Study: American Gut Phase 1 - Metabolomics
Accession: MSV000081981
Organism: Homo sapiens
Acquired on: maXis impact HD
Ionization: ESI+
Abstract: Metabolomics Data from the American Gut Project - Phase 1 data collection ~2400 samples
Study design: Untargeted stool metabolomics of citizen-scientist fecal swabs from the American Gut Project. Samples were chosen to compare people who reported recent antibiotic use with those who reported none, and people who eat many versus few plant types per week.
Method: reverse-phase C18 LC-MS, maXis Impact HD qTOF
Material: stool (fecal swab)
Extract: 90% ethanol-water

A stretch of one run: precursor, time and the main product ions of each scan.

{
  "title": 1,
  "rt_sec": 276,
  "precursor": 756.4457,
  "peaks": [[133.083,8],[138.043,7],[142.939,6],[144.114,6],[385.092,15],[429.114,11],[481.816,6],[748.551,6],[753.451,10],[756.440,100]]
}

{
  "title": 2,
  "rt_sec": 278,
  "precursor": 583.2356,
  "peaks": [[89.058,10],[161.088,6],[195.126,7],[201.127,8],[463.181,11],[523.206,13],[524.224,11],[537.599,7],[563.316,6],[583.230,100]]
}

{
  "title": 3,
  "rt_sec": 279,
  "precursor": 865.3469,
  "peaks": [[385.097,10],[430.121,10],[430.174,9],[463.245,12],[467.236,8],[481.165,8],[722.615,8],[817.314,8],[861.482,9],[865.347,100]]
}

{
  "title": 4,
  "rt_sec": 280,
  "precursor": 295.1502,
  "peaks": [[97.063,3],[135.122,2],[149.064,2],[153.055,2],[177.109,2],[225.141,2],[235.093,2],[235.127,19],[236.137,3],[295.149,100]]
}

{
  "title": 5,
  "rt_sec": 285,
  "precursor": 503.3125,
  "peaks": [[133.093,16],[157.121,16],[201.122,14],[230.967,11],[269.816,11],[278.117,13],[287.148,12],[501.256,13],[501.312,14],[503.316,100]]
}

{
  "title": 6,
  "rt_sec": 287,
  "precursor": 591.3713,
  "peaks": [[133.083,8],[135.087,13],[171.140,17],[231.167,8],[232.129,14],[279.151,8],[363.160,9],[495.712,9],[588.361,11],[591.373,100]]
}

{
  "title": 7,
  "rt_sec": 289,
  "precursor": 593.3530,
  "peaks": [[91.056,11],[117.091,8],[171.134,7],[177.109,9],[315.195,8],[457.244,7],[515.364,8],[531.273,7],[591.373,100],[593.353,58]]
}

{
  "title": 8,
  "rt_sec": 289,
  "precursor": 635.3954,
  "peaks": [[133.085,15],[157.119,12],[171.136,13],[254.137,11],[303.168,10],[313.274,10],[573.335,12],[632.419,9],[633.341,9],[635.399,100]]
}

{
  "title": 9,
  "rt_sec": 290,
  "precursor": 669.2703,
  "peaks": [[145.101,13],[184.117,11],[185.132,14],[227.139,20],[256.161,11],[309.148,11],[549.235,12],[609.263,38],[666.357,22],[669.278,100]]
}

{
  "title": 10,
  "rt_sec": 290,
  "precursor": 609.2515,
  "peaks": [[129.070,14],[141.060,15],[171.113,18],[171.134,18],[177.109,25],[231.136,14],[489.212,20],[549.255,14],[607.332,32],[609.254,100]]
}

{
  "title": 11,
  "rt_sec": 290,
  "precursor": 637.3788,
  "peaks": [[133.078,8],[155.013,8],[210.117,8],[243.145,13],[560.381,10],[616.659,7],[634.310,12],[634.400,7],[635.398,100],[637.379,45]]
}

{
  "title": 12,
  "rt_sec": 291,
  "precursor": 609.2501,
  "peaks": [[89.057,13],[133.084,17],[155.083,16],[206.773,14],[227.142,18],[489.216,16],[549.230,38],[602.271,14],[607.329,39],[609.254,100]]
}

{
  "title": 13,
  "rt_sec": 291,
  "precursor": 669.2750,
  "peaks": [[133.083,5],[169.100,9],[177.114,5],[227.142,6],[489.208,5],[576.095,5],[609.247,14],[666.388,5],[667.387,7],[669.273,100]]
}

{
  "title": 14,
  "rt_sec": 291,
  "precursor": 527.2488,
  "peaks": [[145.099,12],[159.114,10],[171.137,15],[225.183,10],[243.192,9],[345.169,15],[408.213,9],[465.207,16],[525.230,100],[525.299,12]]
}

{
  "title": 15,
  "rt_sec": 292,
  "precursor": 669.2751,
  "peaks": [[87.043,13],[133.086,16],[309.148,9],[489.205,11],[529.266,10],[550.237,11],[609.257,37],[611.269,15],[667.388,9],[669.273,100]]
}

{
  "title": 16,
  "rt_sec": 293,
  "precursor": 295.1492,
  "peaks": [[135.115,5],[137.101,7],[145.118,6],[214.120,6],[229.089,10],[235.128,15],[277.211,7],[282.068,6],[293.133,6],[295.149,100]]
}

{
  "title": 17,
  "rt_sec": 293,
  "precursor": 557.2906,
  "peaks": [[177.110,5],[209.151,4],[241.175,3],[295.156,3],[315.146,3],[438.923,3],[531.806,4],[543.314,3],[555.238,12],[557.293,100]]
}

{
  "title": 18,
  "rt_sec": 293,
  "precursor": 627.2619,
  "peaks": [[89.056,19],[225.185,44],[241.186,16],[395.168,11],[507.211,17],[623.040,12],[624.036,100],[625.025,11],[625.244,19],[627.267,74]]
}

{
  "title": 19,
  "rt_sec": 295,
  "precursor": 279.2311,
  "peaks": [[105.041,5],[113.097,11],[121.095,6],[171.136,100],[172.141,55],[206.888,5],[220.206,6],[243.133,6],[261.221,11],[279.228,57]]
}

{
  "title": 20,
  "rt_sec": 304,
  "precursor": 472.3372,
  "peaks": [[133.084,3],[171.136,100],[172.140,12],[453.305,18],[454.310,4],[470.333,12]]
}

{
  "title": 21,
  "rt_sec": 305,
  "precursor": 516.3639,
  "peaks": [[89.058,4],[133.084,4],[171.136,100],[172.140,11],[497.332,19],[498.336,5],[514.358,26]]
}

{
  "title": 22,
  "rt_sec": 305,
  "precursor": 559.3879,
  "peaks": [[89.059,5],[133.084,6],[171.137,100],[172.140,11],[177.111,3],[541.358,25],[542.362,7],[559.388,16]]
}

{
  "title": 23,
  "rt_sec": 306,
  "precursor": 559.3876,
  "peaks": [[89.058,4],[133.084,6],[171.136,100],[172.140,10],[541.358,27],[542.362,7],[559.387,17]]
}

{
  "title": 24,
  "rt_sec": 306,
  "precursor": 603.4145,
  "peaks": [[89.059,5],[133.084,6],[171.136,100],[172.140,9],[585.385,15],[586.386,4],[603.414,15]]
}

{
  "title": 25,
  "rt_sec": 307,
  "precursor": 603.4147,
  "peaks": [[89.058,5],[133.084,7],[171.137,100],[172.140,11],[177.111,3],[585.384,24],[586.387,8],[603.415,25]]
}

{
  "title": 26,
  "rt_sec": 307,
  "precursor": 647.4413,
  "peaks": [[89.059,6],[133.085,8],[171.136,100],[172.140,10],[629.411,15],[630.416,5],[647.441,22]]
}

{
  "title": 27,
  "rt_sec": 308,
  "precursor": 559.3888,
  "peaks": [[89.058,5],[171.136,100],[172.139,15],[541.359,20],[542.363,6],[559.388,12]]
}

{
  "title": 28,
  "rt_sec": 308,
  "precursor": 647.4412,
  "peaks": [[89.058,7],[133.084,7],[171.136,100],[172.140,11],[177.111,4],[629.411,18],[630.416,6],[647.441,27]]
}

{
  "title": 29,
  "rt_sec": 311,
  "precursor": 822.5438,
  "peaks": [[89.058,6],[133.084,11],[171.136,100],[172.139,10],[177.112,4],[805.519,5],[822.545,67]]
}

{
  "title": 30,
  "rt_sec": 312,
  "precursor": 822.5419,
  "peaks": [[87.043,2],[89.057,8],[133.086,5],[171.136,70],[172.141,6],[177.112,5],[805.517,6],[806.520,3],[822.543,100]]
}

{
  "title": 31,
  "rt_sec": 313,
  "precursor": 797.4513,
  "peaks": [[171.135,10],[172.140,4],[173.127,5],[199.135,3],[319.129,4],[739.443,3],[793.505,7],[794.518,3],[795.506,3],[797.451,100]]
}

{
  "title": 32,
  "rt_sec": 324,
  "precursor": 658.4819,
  "peaks": [[117.090,100],[118.087,19],[133.088,24],[175.131,90],[221.138,19],[233.172,54],[291.214,33],[329.196,19],[349.255,40],[655.329,38]]
}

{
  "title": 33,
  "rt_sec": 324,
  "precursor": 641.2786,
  "peaks": [[129.070,4],[143.087,5],[199.146,14],[459.234,10],[521.231,9],[579.278,8],[580.282,5],[581.256,12],[639.300,100],[641.282,94]]
}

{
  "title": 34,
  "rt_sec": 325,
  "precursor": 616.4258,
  "peaks": [[185.151,100],[199.146,39],[227.924,29],[243.942,31],[246.915,37],[259.168,30],[455.985,42],[477.994,36],[540.006,69],[616.431,65]]
}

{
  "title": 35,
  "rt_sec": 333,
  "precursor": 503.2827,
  "peaks": [[133.110,8],[201.162,18],[247.165,6],[261.184,15],[381.228,5],[440.149,7],[458.170,6],[501.256,5],[501.303,9],[503.282,100]]
}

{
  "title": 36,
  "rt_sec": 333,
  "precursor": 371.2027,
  "peaks": [[133.100,4],[150.139,1],[249.185,2],[251.196,1],[255.174,1],[313.140,1],[328.201,7],[337.227,1],[347.204,2],[371.203,100]]
}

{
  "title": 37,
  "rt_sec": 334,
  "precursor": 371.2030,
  "peaks": [[91.056,2],[161.068,2],[199.057,2],[283.184,2],[304.171,2],[328.201,4],[346.213,8],[347.204,2],[369.223,2],[371.202,100]]
}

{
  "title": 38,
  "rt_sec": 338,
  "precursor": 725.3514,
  "peaks": [[171.119,25],[365.202,32],[425.236,28],[485.255,28],[545.273,39],[546.270,36],[605.292,93],[665.315,100],[667.318,30],[723.448,100]]
}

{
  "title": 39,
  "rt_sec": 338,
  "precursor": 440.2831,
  "peaks": [[147.118,7],[171.008,7],[243.205,10],[299.255,100],[300.247,7],[319.184,7],[357.146,7],[422.261,18],[423.274,25],[438.134,8]]
}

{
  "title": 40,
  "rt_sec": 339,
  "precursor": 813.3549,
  "peaks": [[251.183,7],[311.195,9],[371.221,6],[571.291,7],[573.267,7],[693.316,14],[753.327,16],[811.374,37],[811.513,9],[813.355,100]]
}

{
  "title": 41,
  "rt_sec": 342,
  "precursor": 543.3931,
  "peaks": [[133.084,4],[199.168,100],[200.171,12],[525.363,16],[526.367,5],[543.393,7]]
}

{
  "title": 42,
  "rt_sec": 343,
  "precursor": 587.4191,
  "peaks": [[89.059,4],[133.085,5],[177.110,3],[199.168,100],[200.171,12],[569.389,22],[570.392,6],[587.419,21]]
}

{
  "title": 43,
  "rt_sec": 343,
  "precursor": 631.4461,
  "peaks": [[89.058,6],[133.085,6],[199.168,100],[200.171,13],[613.416,13],[614.419,4],[631.447,17]]
}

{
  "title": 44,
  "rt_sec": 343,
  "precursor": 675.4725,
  "peaks": [[89.058,6],[133.084,8],[177.110,3],[199.168,100],[200.172,10],[657.442,11],[658.448,3],[675.474,22]]
}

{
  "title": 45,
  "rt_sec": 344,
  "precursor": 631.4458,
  "peaks": [[89.059,5],[133.085,6],[177.111,3],[199.168,100],[200.171,13],[613.416,19],[614.420,7],[631.446,25]]
}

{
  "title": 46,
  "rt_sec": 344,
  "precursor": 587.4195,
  "peaks": [[89.058,4],[133.085,6],[199.168,100],[200.171,13],[569.389,14],[570.393,5],[587.418,14]]
}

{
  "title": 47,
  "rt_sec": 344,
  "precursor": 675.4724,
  "peaks": [[89.059,7],[133.084,8],[199.168,100],[200.171,14],[657.442,12],[658.447,4],[675.471,17]]
}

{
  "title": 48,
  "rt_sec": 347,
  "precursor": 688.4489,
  "peaks": [[89.057,22],[103.036,19],[191.090,13],[199.168,100],[325.274,22],[349.180,32],[363.190,15],[605.423,13],[686.417,12],[688.452,61]]
}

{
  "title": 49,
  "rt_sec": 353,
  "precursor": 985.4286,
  "peaks": [[141.067,7],[155.082,8],[424.265,10],[644.010,15],[863.412,7],[925.402,14],[926.404,9],[981.479,7],[983.456,44],[985.428,100]]
}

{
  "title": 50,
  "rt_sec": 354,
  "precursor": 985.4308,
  "peaks": [[117.068,10],[169.097,8],[215.131,10],[225.163,7],[805.358,9],[865.387,11],[925.401,17],[926.406,8],[983.451,34],[985.426,100]]
}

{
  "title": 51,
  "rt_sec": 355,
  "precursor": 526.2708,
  "peaks": [[203.177,28],[285.182,12],[345.202,40],[405.222,54],[406.226,14],[465.245,69],[466.249,17],[523.288,32],[524.286,18],[526.271,100]]
}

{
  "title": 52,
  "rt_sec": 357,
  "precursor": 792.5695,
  "peaks": [[85.100,10],[89.058,11],[133.084,22],[177.106,5],[693.477,8],[775.543,8],[776.553,8],[790.580,8],[790.991,5],[792.572,100]]
}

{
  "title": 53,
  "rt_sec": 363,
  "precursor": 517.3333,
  "peaks": [[133.085,11],[254.138,8],[275.198,9],[381.256,6],[441.285,6],[454.171,6],[514.324,8],[515.315,10],[515.346,8],[517.334,100]]
}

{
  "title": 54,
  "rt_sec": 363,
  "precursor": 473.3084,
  "peaks": [[95.088,4],[124.085,4],[154.120,4],[177.159,5],[357.226,5],[375.200,4],[470.308,5],[471.281,12],[471.322,5],[473.308,100]]
}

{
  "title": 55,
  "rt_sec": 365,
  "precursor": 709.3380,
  "peaks": [[133.085,17],[297.250,8],[409.234,11],[469.255,13],[529.266,8],[589.306,16],[649.323,33],[650.326,14],[707.421,76],[709.345,100]]
}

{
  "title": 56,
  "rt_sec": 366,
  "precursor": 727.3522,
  "peaks": [[89.061,23],[133.084,26],[227.198,25],[385.177,55],[667.334,41],[723.458,48],[723.946,24],[724.455,67],[725.369,33],[727.352,100]]
}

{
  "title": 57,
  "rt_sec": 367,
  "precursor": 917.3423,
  "peaks": [[149.021,22],[193.048,15],[385.092,10],[577.133,100],[578.137,31],[579.137,6]]
}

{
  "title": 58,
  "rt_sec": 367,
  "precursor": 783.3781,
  "peaks": [[89.058,8],[133.084,8],[229.142,10],[541.317,11],[661.364,8],[663.330,9],[721.376,10],[723.352,15],[781.399,73],[783.378,100]]
}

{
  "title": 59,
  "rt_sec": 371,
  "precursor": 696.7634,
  "peaks": [[89.058,75],[133.085,72],[177.111,56],[457.256,28],[577.299,32],[637.323,82],[638.326,32],[694.775,57],[695.111,57],[696.760,100]]
}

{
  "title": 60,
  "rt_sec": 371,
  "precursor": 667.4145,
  "peaks": [[89.058,85],[133.084,100],[177.112,61],[221.136,21],[297.239,20],[451.231,25],[659.761,21],[665.421,46],[665.759,40],[667.408,97]]
}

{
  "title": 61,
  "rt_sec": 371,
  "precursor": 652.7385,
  "peaks": [[85.100,22],[89.059,70],[133.084,100],[177.110,70],[221.136,34],[645.077,22],[645.406,23],[650.747,52],[651.082,56],[652.733,96]]
}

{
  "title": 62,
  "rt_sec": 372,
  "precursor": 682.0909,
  "peaks": [[89.058,71],[133.085,100],[177.110,66],[247.205,25],[291.230,26],[451.230,21],[679.429,35],[680.096,53],[680.433,57],[682.085,84]]
}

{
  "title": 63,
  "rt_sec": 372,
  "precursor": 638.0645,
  "peaks": [[89.058,100],[133.084,89],[166.090,25],[177.111,74],[188.103,27],[221.138,27],[291.230,30],[636.074,41],[636.406,60],[638.060,83]]
}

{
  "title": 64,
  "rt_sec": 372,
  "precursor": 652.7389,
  "peaks": [[89.059,68],[121.064,22],[133.085,100],[177.111,58],[221.136,26],[247.204,30],[291.230,23],[650.745,33],[651.082,37],[652.733,73]]
}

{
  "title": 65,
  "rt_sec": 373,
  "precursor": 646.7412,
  "peaks": [[85.100,26],[87.043,21],[89.058,83],[121.064,19],[124.079,16],[133.084,100],[177.111,74],[221.136,41],[247.202,23],[291.229,26]]
}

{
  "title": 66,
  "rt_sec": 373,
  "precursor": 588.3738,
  "peaks": [[85.100,22],[87.042,23],[89.058,98],[121.063,25],[124.078,18],[133.084,100],[155.098,25],[177.111,71],[199.123,22],[221.137,27]]
}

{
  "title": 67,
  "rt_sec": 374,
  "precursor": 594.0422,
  "peaks": [[85.099,30],[87.043,25],[89.059,88],[121.064,29],[133.085,100],[177.110,59],[210.114,24],[221.137,32],[227.201,23],[594.034,42]]
}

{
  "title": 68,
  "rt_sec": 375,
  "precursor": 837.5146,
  "peaks": [[89.058,22],[133.084,25],[177.109,13],[227.199,16],[247.206,10],[291.232,11],[834.568,9],[835.026,65],[835.526,62],[837.503,100]]
}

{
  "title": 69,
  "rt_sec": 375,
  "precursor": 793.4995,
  "peaks": [[87.043,15],[89.058,36],[133.084,46],[177.111,26],[221.136,15],[247.203,17],[265.163,9],[291.230,17],[790.999,100],[791.500,76]]
}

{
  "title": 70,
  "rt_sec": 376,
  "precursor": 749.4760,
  "peaks": [[89.058,57],[133.084,67],[177.110,40],[199.124,21],[221.137,33],[227.200,29],[291.230,27],[746.971,100],[747.474,83],[747.974,43]]
}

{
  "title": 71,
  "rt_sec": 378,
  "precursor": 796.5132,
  "peaks": [[89.059,2],[133.084,2],[227.199,3],[228.203,3],[595.331,2],[792.560,3],[796.512,100]]
}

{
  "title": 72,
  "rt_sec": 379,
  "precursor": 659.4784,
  "peaks": [[89.059,5],[133.084,6],[227.199,100],[228.203,15],[641.448,10],[642.451,4],[659.479,17]]
}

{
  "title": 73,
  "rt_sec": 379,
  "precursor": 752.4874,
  "peaks": [[89.057,2],[133.085,2],[177.111,1],[227.199,4],[228.202,2],[551.304,3],[752.488,100]]
}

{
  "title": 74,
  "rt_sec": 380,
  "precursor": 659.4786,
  "peaks": [[89.059,5],[133.084,5],[227.199,100],[228.203,18],[641.448,10],[642.451,4],[659.479,16]]
}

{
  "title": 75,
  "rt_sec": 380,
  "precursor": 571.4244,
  "peaks": [[89.059,5],[133.085,5],[227.199,100],[228.203,16],[553.395,14],[554.398,4],[571.425,9]]
}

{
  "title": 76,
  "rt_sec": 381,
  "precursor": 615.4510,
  "peaks": [[89.059,4],[133.084,5],[227.199,100],[228.203,16],[597.422,12],[598.425,4],[615.451,12]]
}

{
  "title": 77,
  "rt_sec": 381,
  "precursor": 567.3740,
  "peaks": [[133.084,3],[227.199,100],[228.203,11],[553.395,12]]
}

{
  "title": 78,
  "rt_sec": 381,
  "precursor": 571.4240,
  "peaks": [[89.059,4],[133.084,4],[227.199,100],[228.202,17],[553.395,16],[554.398,5],[571.424,9]]
}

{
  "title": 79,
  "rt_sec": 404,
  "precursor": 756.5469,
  "peaks": [[133.084,10],[307.262,19],[325.272,28],[513.320,12],[573.340,14],[633.358,14],[693.386,25],[753.403,100],[754.407,58],[756.543,41]]
}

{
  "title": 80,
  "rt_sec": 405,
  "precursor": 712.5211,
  "peaks": [[89.058,15],[133.085,23],[183.136,10],[199.130,11],[227.200,9],[255.234,8],[307.263,45],[325.273,59],[326.274,25],[712.521,100]]
}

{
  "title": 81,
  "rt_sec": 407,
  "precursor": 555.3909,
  "peaks": [[89.059,3],[133.084,3],[227.199,100],[228.203,17],[255.231,12],[257.229,4],[509.369,3],[553.333,3],[555.391,11]]
}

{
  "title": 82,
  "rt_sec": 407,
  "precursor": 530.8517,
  "peaks": [[89.057,7],[124.079,6],[133.085,14],[255.230,100],[256.233,23],[303.100,5],[457.272,12],[522.338,8],[529.297,99],[530.846,6]]
}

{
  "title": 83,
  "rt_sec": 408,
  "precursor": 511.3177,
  "peaks": [[89.059,10],[133.083,8],[177.111,7],[227.199,87],[228.203,10],[255.231,74],[256.235,13],[465.338,4],[509.343,4],[511.317,100]]
}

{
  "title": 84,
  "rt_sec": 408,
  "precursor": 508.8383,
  "peaks": [[89.059,6],[133.085,12],[211.203,4],[227.199,100],[228.203,8],[255.231,80],[256.234,10],[465.344,4],[507.294,11],[508.842,6]]
}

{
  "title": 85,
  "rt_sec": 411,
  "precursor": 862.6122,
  "peaks": [[89.058,6],[133.084,8],[177.110,4],[255.231,100],[256.234,17],[862.612,43]]
}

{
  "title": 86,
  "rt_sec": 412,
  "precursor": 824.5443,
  "peaks": [[255.230,3],[256.235,2],[595.330,2],[820.588,2],[824.544,100]]
}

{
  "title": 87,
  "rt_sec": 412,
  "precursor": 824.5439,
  "peaks": [[255.230,3],[256.234,2],[595.331,2],[820.591,2],[824.544,100]]
}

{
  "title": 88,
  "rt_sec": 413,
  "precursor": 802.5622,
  "peaks": [[89.058,6],[133.085,7],[177.110,4],[255.231,100],[256.234,15],[802.563,8]]
}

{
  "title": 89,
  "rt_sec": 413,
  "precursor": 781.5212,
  "peaks": [[779.514,100],[781.521,11]]
}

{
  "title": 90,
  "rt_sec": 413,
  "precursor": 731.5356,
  "peaks": [[89.058,5],[133.084,6],[255.231,100],[256.234,18],[713.505,12],[714.508,4],[731.535,33]]
}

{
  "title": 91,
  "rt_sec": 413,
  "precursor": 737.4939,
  "peaks": [[735.488,100],[737.494,11]]
}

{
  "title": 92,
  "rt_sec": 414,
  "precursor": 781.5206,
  "peaks": [[779.514,100],[781.522,11]]
}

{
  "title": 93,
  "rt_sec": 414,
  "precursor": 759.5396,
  "peaks": [[89.058,6],[133.084,8],[177.110,4],[255.231,100],[256.234,18],[757.531,15]]
}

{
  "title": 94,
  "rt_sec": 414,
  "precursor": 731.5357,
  "peaks": [[89.059,4],[133.084,6],[255.230,100],[256.234,19],[713.507,10],[714.509,4],[731.535,30]]
}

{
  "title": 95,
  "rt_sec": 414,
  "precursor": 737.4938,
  "peaks": [[735.488,100],[737.494,11]]
}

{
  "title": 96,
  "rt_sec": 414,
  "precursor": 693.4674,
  "peaks": [[691.461,100],[693.467,10]]
}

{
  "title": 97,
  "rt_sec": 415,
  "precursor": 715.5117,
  "peaks": [[89.058,6],[133.084,8],[177.110,4],[255.230,100],[256.234,18],[713.506,14]]
}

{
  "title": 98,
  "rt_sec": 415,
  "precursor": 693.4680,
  "peaks": [[691.462,100],[693.467,10]]
}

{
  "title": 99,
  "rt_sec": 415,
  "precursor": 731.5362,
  "peaks": [[89.058,5],[133.084,6],[177.111,4],[255.231,100],[256.234,16],[713.506,8],[731.536,18]]
}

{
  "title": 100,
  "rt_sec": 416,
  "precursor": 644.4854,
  "peaks": [[89.059,4],[133.085,5],[255.231,100],[256.234,17],[625.453,13],[626.455,4],[642.479,45],[644.486,3]]
}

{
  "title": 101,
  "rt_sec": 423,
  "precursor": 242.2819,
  "peaks": [[85.099,1],[95.084,1],[99.114,2],[103.991,1],[141.956,1],[199.013,1],[240.020,1],[242.283,100]]
}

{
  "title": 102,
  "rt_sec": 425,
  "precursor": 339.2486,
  "peaks": [[108.090,7],[133.092,14],[135.113,7],[153.089,8],[155.058,10],[195.184,9],[206.125,8],[225.106,7],[297.145,8],[339.249,100]]
}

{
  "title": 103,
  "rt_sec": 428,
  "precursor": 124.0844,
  "peaks": [[83.055,3],[124.086,100]]
}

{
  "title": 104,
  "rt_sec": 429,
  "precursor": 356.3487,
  "peaks": [[107.083,8],[114.090,12],[117.070,9],[122.066,7],[272.246,7],[331.304,11],[332.309,15],[338.341,100],[339.348,19],[354.326,7]]
}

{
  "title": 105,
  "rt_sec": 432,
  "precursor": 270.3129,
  "peaks": [[85.098,11],[95.085,4],[99.114,5],[135.111,6],[151.146,5],[157.124,6],[187.089,5],[230.100,6],[234.231,4],[270.312,100]]
}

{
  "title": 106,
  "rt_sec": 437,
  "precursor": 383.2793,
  "peaks": [[109.099,49],[177.162,56],[215.119,53],[237.152,58],[261.257,49],[321.209,47],[365.302,58],[381.122,47],[381.255,71],[381.325,100]]
}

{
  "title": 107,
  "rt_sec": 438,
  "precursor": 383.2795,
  "peaks": [[91.057,7],[120.062,10],[121.097,8],[261.241,8],[265.247,7],[291.161,7],[381.217,13],[381.265,18],[381.341,10],[383.274,100]]
}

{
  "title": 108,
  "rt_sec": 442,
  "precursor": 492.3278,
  "peaks": [[89.058,9],[133.084,8],[166.088,6],[177.108,4],[239.233,4],[255.232,6],[283.262,100],[284.266,21],[285.265,5]]
}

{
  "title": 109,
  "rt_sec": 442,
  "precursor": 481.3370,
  "peaks": [[89.059,22],[133.084,24],[134.090,3],[177.110,16],[221.134,5],[283.262,100],[284.266,23]]
}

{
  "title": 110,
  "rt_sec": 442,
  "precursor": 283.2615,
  "peaks": [[81.069,5],[84.090,6],[85.098,6],[111.116,6],[124.111,5],[133.086,5],[152.058,5],[272.764,5],[278.979,5],[283.260,100]]
}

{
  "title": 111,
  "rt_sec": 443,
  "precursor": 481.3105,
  "peaks": [[89.058,21],[133.084,21],[177.110,14],[221.138,3],[239.237,3],[283.261,91],[284.265,20],[285.268,3],[481.307,100]]
}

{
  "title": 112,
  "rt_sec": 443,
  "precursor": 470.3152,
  "peaks": [[89.059,6],[133.084,7],[144.076,5],[166.087,7],[239.233,6],[283.262,100],[284.268,18],[470.316,11]]
}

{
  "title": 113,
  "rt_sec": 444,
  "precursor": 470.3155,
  "peaks": [[89.058,5],[133.085,5],[144.074,4],[177.106,4],[188.105,6],[239.232,11],[283.261,100],[284.264,26],[285.272,5],[470.310,5]]
}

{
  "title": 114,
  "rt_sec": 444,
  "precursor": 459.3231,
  "peaks": [[89.058,22],[133.085,26],[177.111,14],[221.137,5],[239.233,4],[283.262,100],[284.266,21],[285.267,4]]
}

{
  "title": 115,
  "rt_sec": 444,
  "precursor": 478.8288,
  "peaks": [[89.057,14],[133.084,19],[166.088,5],[239.240,4],[255.230,8],[265.163,4],[283.261,100],[284.267,29],[351.192,4],[470.814,6]]
}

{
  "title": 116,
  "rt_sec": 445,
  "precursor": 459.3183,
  "peaks": [[87.044,3],[89.059,17],[131.062,4],[133.085,28],[177.112,7],[199.125,4],[221.139,4],[283.263,100],[284.265,15],[307.261,5]]
}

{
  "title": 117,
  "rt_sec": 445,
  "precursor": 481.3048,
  "peaks": [[89.058,8],[133.082,7],[221.133,4],[239.236,6],[256.231,4],[283.263,50],[284.259,6],[470.317,3],[479.348,3],[481.306,100]]
}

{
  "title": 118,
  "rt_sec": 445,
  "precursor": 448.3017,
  "peaks": [[98.983,9],[109.102,7],[166.087,5],[171.135,13],[177.111,7],[210.114,7],[239.236,13],[255.229,9],[283.263,100],[284.266,26]]
}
